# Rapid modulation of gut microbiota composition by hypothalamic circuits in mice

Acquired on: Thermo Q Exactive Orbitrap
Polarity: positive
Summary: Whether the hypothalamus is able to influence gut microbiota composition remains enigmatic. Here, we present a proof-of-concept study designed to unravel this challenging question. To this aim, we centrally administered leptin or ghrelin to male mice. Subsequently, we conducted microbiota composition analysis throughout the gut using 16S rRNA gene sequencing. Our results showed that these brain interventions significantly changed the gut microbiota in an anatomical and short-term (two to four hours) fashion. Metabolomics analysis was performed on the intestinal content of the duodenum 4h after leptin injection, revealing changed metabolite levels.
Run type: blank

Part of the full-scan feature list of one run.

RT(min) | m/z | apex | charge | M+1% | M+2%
16.75 | 277.922 | 5.0e4 | - | - | -
16.75 | 250.903 | 3.9e4 | - | - | -
16.75 | 199.108 | 3.4e4 | - | - | -
16.75 | 183.965 | 2.7e4 | - | - | -
16.75 | 168.025 | 2.2e4 | - | - | -
16.75 | 183.113 | 2.1e4 | - | - | -
16.75 | 115.050 | 2.0e4 | - | - | -
16.81 | 123.055 | 4.8e5 | - | - | -
16.81 | 74.060 | 4.4e5 | - | - | -
16.81 | 213.983 | 7.8e4 | - | - | -
16.81 | 81.025 | 4.4e4 | - | - | -
16.81 | 169.133 | 2.3e4 | - | - | -
16.81 | 174.112 | 2.1e4 | - | - | -
16.81 | 400.320 | 1.8e4 | - | - | -
16.81 | 209.138 | 1.7e4 | - | - | -
16.86 | 182.139 | 2.5e4 | - | - | -
16.86 | 89.115 | 1.5e4 | - | - | -
16.91 | 199.091 | 4.4e5 | - | - | -
16.91 | 147.113 | 3.1e5 | - | - | -
16.91 | 146.165 | 2.7e5 | - | - | -
16.91 | 136.048 | 2.6e5 | - | - | -
16.91 | 331.228 | 2.6e5 | - | - | -
16.91 | 155.132 | 2.2e5 | - | - | -
16.91 | 136.100 | 2.2e5 | - | - | -
16.91 | 255.052 | 2.1e5 | - | - | -
16.91 | 363.166 | 2.0e5 | - | - | -
16.91 | 277.033 | 9.0e4 | - | - | -
16.91 | 272.042 | 8.2e4 | - | - | -
16.91 | 155.075 | 7.8e4 | - | - | -
16.91 | 416.206 | 6.3e4 | - | - | -
16.91 | 353.210 | 6.2e4 | - | - | -
16.91 | 385.148 | 5.9e4 | - | - | -
16.91 | 298.187 | 5.2e4 | - | - | -
16.91 | 105.070 | 4.4e4 | - | - | -
16.91 | 226.165 | 2.7e4 | - | - | -
16.91 | 144.138 | 2.1e4 | - | - | -
16.91 | 139.123 | 1.6e4 | - | - | -
16.91 | 222.112 | 1.6e4 | - | - | -
16.97 | 154.130 | 4.4e5 | - | - | -
16.97 | 157.131 | 1.0e5 | - | - | -
